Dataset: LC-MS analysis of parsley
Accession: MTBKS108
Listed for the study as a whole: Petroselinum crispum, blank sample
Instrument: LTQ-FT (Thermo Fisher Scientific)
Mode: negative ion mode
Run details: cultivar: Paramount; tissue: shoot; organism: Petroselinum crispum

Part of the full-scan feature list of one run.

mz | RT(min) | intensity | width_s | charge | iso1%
451.174 | 39.87 | 4.4e4 | 17 | 1 | 25
1041.368 | 39.87 | 4.2e4 | 12 | 1 | 42
649.234 | 39.87 | 4.1e4 | 23 | - | -
327.108 | 39.87 | 2.4e4 | 29 | - | -
995.455 | 39.87 | 2.1e4 | 15 | 1 | 47
499.146 | 39.90 | 8.3e4 | 25 | 1 | 25
863.414 | 39.90 | 4.2e4 | 12 | 1 | 40
447.151 | 39.93 | 5.8e4 | 17 | 1 | 28
909.325 | 39.93 | 2.9e4 | 13 | 1 | 44
811.193 | 39.93 | 2.1e4 | 15 | 1 | 45
511.167 | 39.96 | 2.4e4 | 23 | - | -
401.145 | 39.96 | 2.4e4 | 17 | 1 | 19
565.177 | 40.00 | 6.0e4 | 22 | 1 | 28
353.182 | 40.00 | 4.7e4 | 36 | 1 | 17
619.167 | 40.00 | 3.7e4 | 13 | 1 | 33
869.366 | 40.00 | 2.3e4 | 12 | 1 | 26
341.124 | 40.03 | 2.5e4 | 13 | - | -
541.177 | 40.03 | 2.1e4 | 22 | 1 | 24
573.183 | 40.06 | 3.7e4 | 19 | 1 | 28
473.203 | 40.06 | 2.2e4 | 18 | 1 | 27
461.166 | 40.09 | 8.7e4 | 18 | 1 | 21
583.203 | 40.09 | 7.3e4 | 20 | 1 | 32
865.335 | 40.09 | 3.4e4 | 13 | - | -
485.224 | 40.09 | 3.1e4 | 16 | 1 | 23
487.092 | 40.09 | 2.3e4 | 15 | - | -
1007.362 | 40.09 | 2.3e4 | 13 | 1 | 51
463.219 | 40.12 | 9.0e4 | 15 | 1 | 24
597.240 | 40.12 | 2.9e4 | 16 | 1 | 30
589.177 | 40.12 | 2.8e4 | 25 | 1 | 31
825.376 | 40.15 | 6.5e4 | 12 | 1 | 41
415.161 | 40.15 | 6.3e4 | 26 | 1 | 24
749.360 | 40.15 | 3.5e4 | 12 | 1 | 49
723.308 | 40.19 | 4.5e4 | 12 | 1 | 32
375.166 | 40.19 | 3.9e4 | 24 | 1 | 25
877.371 | 40.19 | 3.0e4 | 16 | 1 | 48
801.355 | 40.19 | 2.2e4 | 14 | 1 | 45
775.303 | 40.22 | 4.6e4 | 13 | 1 | 30
801.209 | 40.22 | 2.1e4 | 15 | 1 | 44
709.329 | 40.26 | 7.5e4 | 17 | 1 | 33
859.418 | 40.26 | 3.3e4 | 15 | 1 | 43
369.156 | 40.26 | 3.2e4 | 19 | 1 | 14
737.157 | 40.29 | 4.4e4 | 17 | 1 | 36
693.167 | 40.33 | 8.6e4 | 17 | 1 | 29
413.145 | 40.33 | 4.6e4 | 19 | 1 | 23
767.225 | 40.33 | 3.4e4 | 13 | 1 | 31
431.156 | 40.37 | 7.8e4 | 11 | 1 | 20
845.309 | 40.37 | 3.3e4 | 13 | 1 | 43
1103.276 | 40.37 | 3.3e4 | 15 | 1 | 65
775.361 | 40.40 | 9.5e4 | 28 | - | -
525.219 | 40.40 | 3.0e4 | 20 | 1 | 19
707.314 | 40.40 | 2.4e4 | 28 | - | -
677.230 | 40.44 | 2.6e4 | 15 | 1 | 35
651.287 | 40.44 | 2.5e4 | 34 | 1 | 33
825.247 | 40.44 | 2.4e4 | 11 | - | -
567.230 | 40.44 | 2.3e4 | 18 | 1 | 31
843.257 | 40.48 | 1.0e5 | 11 | 1 | 36
503.177 | 40.48 | 8.3e4 | 18 | 1 | 27
687.308 | 40.51 | 6.7e4 | 18 | 1 | 33
235.119 | 40.51 | 2.2e4 | 24 | - | -
589.214 | 40.51 | 2.2e4 | 23 | 1 | 31
323.135 | 40.55 | 1.2e5 | 26 | 1 | 13
629.246 | 40.55 | 5.5e4 | 17 | 1 | 33
875.320 | 40.55 | 4.8e4 | 15 | 1 | 41
1133.325 | 40.55 | 4.1e4 | 15 | 1 | 56
831.351 | 40.55 | 3.5e4 | 15 | 1 | 30
773.345 | 40.55 | 3.3e4 | 17 | 1 | 40
543.172 | 40.55 | 2.3e4 | 17 | - | -
741.319 | 40.59 | 5.0e4 | 19 | 1 | 32
723.272 | 40.59 | 4.3e4 | 17 | 1 | 34
909.326 | 40.59 | 3.5e4 | 17 | 1 | 43
449.167 | 40.59 | 2.7e4 | 22 | - | -
661.212 | 40.59 | 2.6e4 | 15 | 1 | 36
841.372 | 40.59 | 2.4e4 | 15 | - | -
451.182 | 40.59 | 2.4e4 | 19 | - | -
819.351 | 40.62 | 9.0e4 | 15 | 1 | 30
739.304 | 40.62 | 8.5e4 | 17 | 1 | 36
713.288 | 40.62 | 6.6e4 | 19 | 1 | 27
339.085 | 40.62 | 5.6e4 | 30 | - | -
849.304 | 40.62 | 5.3e4 | 17 | 1 | 36
795.330 | 40.62 | 3.0e4 | 25 | 1 | 38
776.364 | 40.62 | 2.7e4 | 28 | - | -
647.219 | 40.65 | 3.9e4 | 14 | 1 | 21
437.203 | 40.65 | 3.3e4 | 17 | 1 | 22
751.186 | 40.65 | 2.6e4 | 22 | - | -
723.178 | 40.65 | 2.1e4 | 20 | 1 | 60
869.366 | 40.65 | 2.1e4 | 12 | 1 | 35
631.261 | 40.69 | 3.1e4 | 18 | 1 | 33
511.167 | 40.69 | 2.1e4 | 24 | - | -
589.177 | 40.72 | 7.9e4 | 25 | 1 | 29
873.304 | 40.72 | 5.3e4 | 25 | 1 | 41
393.177 | 40.72 | 2.3e4 | 23 | - | -
757.256 | 40.75 | 3.8e4 | 30 | - | -
767.168 | 40.75 | 2.7e4 | 21 | - | -
829.278 | 40.75 | 2.6e4 | 22 | 1 | 47
417.177 | 40.75 | 2.5e4 | 26 | 1 | 23
523.204 | 40.75 | 2.4e4 | 38 | - | -
547.240 | 40.79 | 7.9e4 | 17 | 1 | 22
419.192 | 40.79 | 3.3e4 | 21 | 1 | 19
613.214 | 40.79 | 2.9e4 | 14 | 1 | 32
833.344 | 40.82 | 5.3e4 | 13 | 1 | 43
549.183 | 40.82 | 3.0e4 | 15 | - | -
889.371 | 40.82 | 2.4e4 | 13 | 1 | 41
865.335 | 40.85 | 4.4e4 | 21 | 1 | 44
807.329 | 40.85 | 3.6e4 | 13 | 1 | 42
487.146 | 40.85 | 2.7e4 | 19 | - | -
623.198 | 40.88 | 5.3e4 | 28 | 1 | 32
741.261 | 40.88 | 3.4e4 | 15 | 1 | 35
561.219 | 40.88 | 3.3e4 | 11 | - | -
335.171 | 40.88 | 2.1e4 | 15 | - | -
643.224 | 40.91 | 4.3e4 | 16 | 1 | 32
581.188 | 40.91 | 3.2e4 | 20 | - | -
753.261 | 40.91 | 3.0e4 | 14 | 1 | 44
325.093 | 40.91 | 2.9e4 | 23 | - | -
539.234 | 40.91 | 2.1e4 | 18 | - | -
607.261 | 40.94 | 6.9e4 | 16 | 1 | 32
455.213 | 40.94 | 2.8e4 | 12 | - | -
453.234 | 40.98 | 1.2e5 | 20 | 1 | 20
855.351 | 40.98 | 7.7e4 | 14 | 1 | 40
463.219 | 40.98 | 3.7e4 | 16 | 1 | 27
841.205 | 40.98 | 2.7e4 | 16 | 1 | 36
791.335 | 41.01 | 3.0e4 | 27 | - | -
587.256 | 41.01 | 2.3e4 | 16 | - | -
461.203 | 41.05 | 6.9e4 | 20 | 1 | 19
573.204 | 41.05 | 2.7e4 | 18 | - | -
631.188 | 41.05 | 2.6e4 | 33 | 1 | 25
799.303 | 41.05 | 2.5e4 | 23 | 1 | 39
595.224 | 41.05 | 2.1e4 | 20 | 1 | 36
951.334 | 41.08 | 3.9e4 | 12 | 1 | 41
777.282 | 41.08 | 3.7e4 | 14 | 1 | 39
511.146 | 41.12 | 5.8e4 | 18 | 1 | 24
853.299 | 41.12 | 4.3e4 | 12 | 1 | 41
761.266 | 41.12 | 3.0e4 | 20 | 1 | 40
513.161 | 41.12 | 2.6e4 | 20 | 1 | 35
345.155 | 41.15 | 5.9e4 | 16 | 1 | 16
811.288 | 41.15 | 3.1e4 | 12 | 1 | 29
717.261 | 41.15 | 3.0e4 | 15 | 1 | 34
879.407 | 41.15 | 2.6e4 | 11 | 1 | 43
759.272 | 41.15 | 2.5e4 | 15 | 1 | 40
337.093 | 41.18 | 7.5e4 | 27 | 1 | 20
683.255 | 41.18 | 6.3e4 | 16 | 1 | 47
833.366 | 41.18 | 3.0e4 | 13 | 1 | 34
469.135 | 41.18 | 2.7e4 | 17 | - | -
473.130 | 41.18 | 2.0e4 | 23 | 1 | 32
629.208 | 41.21 | 8.1e4 | 19 | 1 | 30
369.119 | 41.21 | 4.9e4 | 26 | 1 | 23
377.182 | 41.24 | 8.1e4 | 15 | 1 | 16
433.135 | 41.24 | 2.1e4 | 28 | - | -
413.109 | 41.27 | 8.4e4 | 26 | 1 | 20
505.148 | 41.27 | 4.5e4 | 31 | 1 | 27
825.339 | 41.27 | 3.8e4 | 15 | 1 | 35
731.276 | 41.27 | 3.1e4 | 13 | 1 | 39
565.250 | 41.27 | 2.8e4 | 27 | 1 | 28
393.177 | 41.30 | 1.1e5 | 13 | 1 | 14
765.282 | 41.30 | 4.2e4 | 9 | 1 | 30
475.218 | 41.30 | 2.7e4 | 21 | 1 | 28
577.250 | 41.30 | 2.4e4 | 13 | - | -
517.156 | 41.33 | 7.9e4 | 29 | - | -
867.350 | 41.33 | 2.1e4 | 21 | 1 | 47
551.235 | 41.36 | 4.1e4 | 16 | 1 | 29
785.251 | 41.36 | 2.3e4 | 22 | 1 | 39
589.250 | 41.36 | 2.1e4 | 20 | 1 | 36
491.177 | 41.40 | 5.0e4 | 14 | 1 | 22
471.208 | 41.40 | 2.6e4 | 16 | - | -
681.167 | 41.44 | 4.5e4 | 20 | 1 | 33
583.224 | 41.44 | 2.9e4 | 27 | - | -
679.151 | 41.50 | 8.2e4 | 14 | 1 | 35
609.146 | 41.50 | 6.5e4 | 12 | 1 | 30
439.218 | 41.50 | 4.3e4 | 14 | - | -
463.219 | 41.54 | 8.0e4 | 14 | 1 | 22
757.277 | 41.54 | 5.7e4 | 12 | 1 | 31
381.192 | 41.54 | 5.7e4 | 18 | 1 | 25
547.126 | 41.54 | 4.3e4 | 12 | 1 | 24
607.261 | 41.54 | 3.4e4 | 14 | 1 | 35
465.234 | 41.54 | 3.2e4 | 20 | 1 | 18
433.208 | 41.54 | 2.3e4 | 16 | - | -
765.319 | 41.57 | 9.6e4 | 14 | 1 | 34
809.287 | 41.57 | 2.4e4 | 16 | 1 | 49
791.336 | 41.60 | 1.1e5 | 12 | 1 | 39
545.225 | 41.60 | 4.5e4 | 16 | 1 | 24
1037.374 | 41.60 | 3.3e4 | 12 | 1 | 55
641.303 | 41.60 | 3.3e4 | 17 | - | -
935.247 | 41.60 | 2.6e4 | 12 | 1 | 39
873.226 | 41.60 | 2.6e4 | 10 | - | -
303.091 | 41.60 | 2.1e4 | 18 | - | -
707.293 | 41.63 | 9.5e4 | 12 | 1 | 40
657.277 | 41.63 | 9.1e4 | 12 | 1 | 28
493.193 | 41.63 | 7.9e4 | 14 | 1 | 26
629.192 | 41.63 | 5.4e4 | 15 | 1 | 23
713.303 | 41.63 | 3.7e4 | 12 | 1 | 34
561.147 | 41.63 | 2.3e4 | 25 | - | -
877.335 | 41.67 | 3.7e4 | 12 | 1 | 37
365.052 | 41.67 | 3.3e4 | 19 | - | -
1089.386 | 41.67 | 3.0e4 | 15 | 1 | 58
691.152 | 41.71 | 1.1e5 | 15 | 1 | 31
705.262 | 41.71 | 9.2e4 | 17 | 1 | 30
871.325 | 41.71 | 6.6e4 | 15 | 1 | 40
469.136 | 41.71 | 6.3e4 | 17 | 1 | 24
823.326 | 41.71 | 2.4e4 | 14 | - | -
727.247 | 41.71 | 2.0e4 | 20 | - | -
505.193 | 41.75 | 8.6e4 | 16 | 1 | 21
651.156 | 41.75 | 4.5e4 | 24 | 1 | 20
459.115 | 41.75 | 3.9e4 | 28 | - | -
325.086 | 41.75 | 3.5e4 | 24 | - | -
614.158 | 41.75 | 2.9e4 | 26 | - | -
1047.419 | 41.75 | 2.7e4 | 11 | 1 | 36
459.188 | 41.75 | 2.4e4 | 14 | - | -
941.388 | 41.75 | 2.1e4 | 12 | - | -
675.152 | 41.78 | 4.3e4 | 24 | - | -
453.235 | 41.78 | 3.9e4 | 15 | - | -
717.262 | 41.78 | 3.6e4 | 24 | 1 | 36
651.249 | 41.78 | 2.6e4 | 20 | 1 | 35
651.244 | 41.78 | 2.5e4 | 28 | 1 | 37
1348.940 | 41.78 | 2.4e4 | 41 | - | -
501.162 | 41.78 | 2.3e4 | 20 | - | -
1015.254 | 41.78 | 2.2e4 | 20 | - | -
651.212 | 41.82 | 7.9e4 | 22 | 1 | 17
827.264 | 41.82 | 7.6e4 | 20 | 1 | 37
704.106 | 41.82 | 4.6e4 | 28 | 1 | 38
651.223 | 41.82 | 4.3e4 | 20 | 1 | 33
689.150 | 41.82 | 4.3e4 | 28 | 1 | 40
849.379 | 41.82 | 3.7e4 | 16 | 1 | 36
673.176 | 41.82 | 3.7e4 | 24 | - | -
325.085 | 41.82 | 3.7e4 | 16 | - | -
614.144 | 41.82 | 3.6e4 | 19 | - | -
1127.653 | 41.82 | 3.4e4 | 34 | - | -
652.217 | 41.82 | 3.2e4 | 17 | - | -
1125.888 | 41.82 | 2.8e4 | 32 | - | -
651.229 | 41.82 | 2.7e4 | 24 | 1 | 43
651.144 | 41.82 | 2.6e4 | 22 | 1 | 35
651.149 | 41.82 | 2.4e4 | 17 | 1 | 38
651.129 | 41.82 | 2.1e4 | 19 | - | -
655.145 | 41.82 | 2.0e4 | 17 | - | -
769.221 | 41.86 | 9.2e4 | 21 | 1 | 44
327.098 | 41.86 | 7.7e4 | 24 | 1 | 17
799.269 | 41.86 | 7.3e4 | 19 | 1 | 35
130.241 | 41.86 | 6.4e4 | 22 | - | -
750.211 | 41.86 | 5.6e4 | 32 | - | -
739.211 | 41.86 | 5.5e4 | 22 | 1 | 36
1120.625 | 41.86 | 4.3e4 | 32 | - | -
748.649 | 41.86 | 4.1e4 | 48 | - | -
690.907 | 41.86 | 3.5e4 | 26 | - | -
847.291 | 41.86 | 3.4e4 | 15 | - | -
777.320 | 41.86 | 2.8e4 | 20 | - | -
789.607 | 41.86 | 2.6e4 | 24 | - | -
655.262 | 41.86 | 2.5e4 | 44 | - | -
613.696 | 41.86 | 2.5e4 | 35 | - | -
871.420 | 41.86 | 2.4e4 | 11 | - | -
345.458 | 41.86 | 2.4e4 | 15 | - | -
559.453 | 41.86 | 2.2e4 | 34 | - | -
751.780 | 41.86 | 2.1e4 | 26 | - | -
589.178 | 41.89 | 1.1e5 | 21 | 1 | 20
843.105 | 41.89 | 7.4e4 | 30 | - | -
562.956 | 41.89 | 6.5e4 | 32 | - | -
964.837 | 41.89 | 6.3e4 | 32 | - | -
519.215 | 41.89 | 5.3e4 | 34 | - | -
516.976 | 41.89 | 5.2e4 | 28 | - | -
967.433 | 41.89 | 5.0e4 | 30 | - | -
677.028 | 41.89 | 4.9e4 | 32 | - | -
562.076 | 41.89 | 4.8e4 | 32 | - | -
845.348 | 41.89 | 4.3e4 | 15 | 1 | 36
959.343 | 41.89 | 4.3e4 | 19 | 3 | 108
977.297 | 41.89 | 4.3e4 | 24 | 1 | 43
481.136 | 41.89 | 4.2e4 | 30 | - | -
633.241 | 41.89 | 4.2e4 | 25 | - | -
325.098 | 41.89 | 4.0e4 | 24 | - | -
373.187 | 41.89 | 4.0e4 | 21 | - | -
1031.216 | 41.89 | 3.9e4 | 24 | - | -
846.081 | 41.89 | 3.6e4 | 26 | 1 | 86
518.840 | 41.89 | 3.3e4 | 30 | - | -
690.918 | 41.89 | 3.2e4 | 30 | - | -
839.170 | 41.89 | 3.1e4 | 32 | - | -
518.466 | 41.89 | 3.0e4 | 30 | - | -
483.076 | 41.89 | 2.9e4 | 35 | - | -
1381.795 | 41.89 | 2.9e4 | 28 | - | -
1069.382 | 41.89 | 2.9e4 | 15 | - | -
507.173 | 41.89 | 2.8e4 | 28 | - | -
483.725 | 41.89 | 2.8e4 | 36 | - | -
674.488 | 41.89 | 2.7e4 | 32 | - | -
480.493 | 41.89 | 2.6e4 | 30 | - | -
552.737 | 41.89 | 2.6e4 | 21 | - | -
479.852 | 41.89 | 2.5e4 | 30 | - | -
1354.022 | 41.89 | 2.5e4 | 28 | - | -
966.134 | 41.89 | 2.5e4 | 30 | - | -
777.284 | 41.89 | 2.5e4 | 19 | - | -
1343.900 | 41.89 | 2.4e4 | 32 | - | -
518.093 | 41.89 | 2.4e4 | 28 | - | -
789.616 | 41.89 | 2.4e4 | 14 | - | -
450.508 | 41.89 | 2.3e4 | 30 | - | -
651.139 | 41.89 | 2.3e4 | 20 | - | -
889.373 | 41.89 | 2.2e4 | 16 | 1 | 51
845.087 | 41.89 | 2.2e4 | 31 | - | -
841.133 | 41.89 | 2.1e4 | 28 | - | -
751.305 | 41.93 | 1.1e5 | 14 | 1 | 40
419.193 | 41.93 | 9.7e4 | 23 | 1 | 18
861.284 | 41.93 | 7.7e4 | 17 | 1 | 38
962.255 | 41.93 | 6.1e4 | 28 | - | -
652.181 | 41.93 | 4.8e4 | 26 | 1 | 43
757.257 | 41.93 | 4.8e4 | 32 | - | -
835.363 | 41.93 | 3.9e4 | 19 | 1 | 57
841.243 | 41.93 | 3.5e4 | 15 | 1 | 42
673.226 | 41.93 | 3.4e4 | 36 | - | -
651.234 | 41.93 | 2.5e4 | 22 | 1 | 36
651.133 | 41.93 | 2.3e4 | 20 | - | -
671.968 | 41.93 | 2.3e4 | 34 | - | -
615.798 | 41.93 | 2.3e4 | 36 | - | -
1015.370 | 41.93 | 2.1e4 | 12 | - | -
519.590 | 41.93 | 2.1e4 | 33 | - | -
960.346 | 41.93 | 2.0e4 | 17 | - | -
667.189 | 41.96 | 9.3e4 | 18 | 1 | 33
893.311 | 41.96 | 8.6e4 | 17 | 1 | 50
417.177 | 41.96 | 8.2e4 | 21 | 1 | 19
1035.266 | 41.96 | 4.2e4 | 14 | 1 | 61
1124.129 | 41.96 | 4.0e4 | 34 | - | -
861.211 | 41.96 | 3.8e4 | 16 | 1 | 47
837.342 | 41.96 | 3.7e4 | 28 | - | -
1122.374 | 41.96 | 3.0e4 | 34 | - | -
731.278 | 41.96 | 2.1e4 | 23 | - | -
923.321 | 42.00 | 6.4e4 | 12 | 1 | 47
829.278 | 42.00 | 5.4e4 | 12 | 1 | 36
1009.285 | 42.00 | 3.8e4 | 12 | 1 | 34
1051.297 | 42.00 | 3.1e4 | 10 | - | -
552.728 | 42.00 | 2.9e4 | 47 | - | -
613.215 | 42.00 | 2.6e4 | 21 | - | -
1105.445 | 42.00 | 2.3e4 | 26 | - | -
805.315 | 42.00 | 2.2e4 | 29 | 1 | 49
909.327 | 42.00 | 2.2e4 | 23 | - | -
755.277 | 42.03 | 2.6e4 | 18 | - | -
709.163 | 42.03 | 2.6e4 | 18 | - | -
471.188 | 42.06 | 5.7e4 | 18 | 1 | 19
719.277 | 42.06 | 5.5e4 | 16 | 1 | 36
427.198 | 42.06 | 3.0e4 | 22 | - | -
581.188 | 42.06 | 2.5e4 | 16 | 1 | 40
859.362 | 42.06 | 2.4e4 | 14 | 1 | 47
867.221 | 42.06 | 2.3e4 | 16 | - | -
871.253 | 42.06 | 2.1e4 | 29 | - | -
823.194 | 42.09 | 9.1e4 | 13 | 1 | 40
867.270 | 42.09 | 6.7e4 | 12 | 1 | 38
455.169 | 42.09 | 6.4e4 | 13 | 1 | 25
643.224 | 42.09 | 5.5e4 | 15 | 1 | 34
473.203 | 42.09 | 5.3e4 | 20 | 1 | 19
475.219 | 42.09 | 2.6e4 | 16 | - | -
933.231 | 42.09 | 2.2e4 | 12 | - | -
583.224 | 42.13 | 4.6e4 | 45 | 1 | 29
749.194 | 42.13 | 4.0e4 | 21 | - | -
579.266 | 42.13 | 3.8e4 | 13 | 1 | 31
667.224 | 42.13 | 3.2e4 | 17 | 1 | 42
791.336 | 42.13 | 2.9e4 | 15 | 1 | 42
439.182 | 42.13 | 2.7e4 | 13 | - | -
523.167 | 42.13 | 2.7e4 | 21 | - | -
337.093 | 42.16 | 9.5e4 | 23 | 1 | 14
607.131 | 42.16 | 6.4e4 | 13 | 1 | 29
783.236 | 42.16 | 5.3e4 | 19 | 1 | 39
593.209 | 42.16 | 4.5e4 | 21 | 1 | 27
393.177 | 42.16 | 2.2e4 | 15 | - | -
557.188 | 42.19 | 8.3e4 | 17 | 1 | 25
841.205 | 42.19 | 3.9e4 | 13 | 1 | 37
715.245 | 42.19 | 2.6e4 | 19 | 1 | 30
547.167 | 42.19 | 2.2e4 | 17 | - | -
387.130 | 42.22 | 4.8e4 | 17 | 1 | 22
441.177 | 42.22 | 3.7e4 | 17 | 1 | 28
499.219 | 42.22 | 3.2e4 | 13 | 1 | 35
709.235 | 42.22 | 2.9e4 | 15 | 1 | 37
463.219 | 42.22 | 2.7e4 | 19 | - | -
519.172 | 42.22 | 2.5e4 | 17 | 1 | 28
759.293 | 42.25 | 8.0e4 | 11 | 1 | 32
829.350 | 42.25 | 7.3e4 | 15 | 1 | 46
981.289 | 42.25 | 5.6e4 | 11 | 1 | 43
341.124 | 42.25 | 3.6e4 | 15 | - | -
875.392 | 42.25 | 3.6e4 | 13 | 1 | 54
675.193 | 42.25 | 3.0e4 | 15 | 1 | 38
833.345 | 42.25 | 2.6e4 | 17 | 1 | 37
581.318 | 42.25 | 2.6e4 | 23 | 1 | 33
1021.248 | 42.27 | 1.0e5 | 15 | 1 | 43
375.166 | 42.27 | 7.0e4 | 16 | 1 | 18
947.247 | 42.27 | 6.1e4 | 11 | 1 | 39
841.350 | 42.27 | 4.4e4 | 11 | 1 | 46
345.156 | 42.27 | 4.3e4 | 15 | 1 | 18
713.287 | 42.27 | 2.2e4 | 13 | 1 | 42
655.151 | 42.27 | 2.2e4 | 11 | - | -
503.250 | 42.31 | 9.3e4 | 13 | 1 | 25
915.351 | 42.31 | 6.2e4 | 15 | 1 | 51
743.168 | 42.31 | 3.5e4 | 13 | 1 | 26
695.219 | 42.31 | 2.6e4 | 21 | 1 | 44
637.271 | 42.31 | 2.5e4 | 15 | - | -
593.281 | 42.34 | 9.9e4 | 19 | 1 | 27
897.231 | 42.34 | 4.6e4 | 15 | 1 | 38
431.192 | 42.34 | 3.6e4 | 17 | - | -
649.234 | 42.37 | 2.1e4 | 16 | 1 | 40
545.151 | 42.40 | 1.0e5 | 21 | 1 | 21
877.335 | 42.40 | 3.2e4 | 14 | 1 | 42
405.177 | 42.40 | 2.1e4 | 16 | - | -
655.255 | 42.44 | 5.7e4 | 18 | 1 | 34
873.303 | 42.44 | 5.4e4 | 16 | 1 | 46
451.182 | 42.44 | 4.1e4 | 26 | 1 | 24
613.214 | 42.47 | 7.0e4 | 16 | 1 | 28
465.234 | 42.47 | 5.9e4 | 14 | 1 | 24
771.199 | 42.47 | 4.4e4 | 18 | 1 | 35
959.340 | 42.47 | 3.9e4 | 12 | 1 | 39
1039.295 | 42.47 | 3.2e4 | 16 | 1 | 48
453.234 | 42.51 | 3.5e4 | 18 | - | -
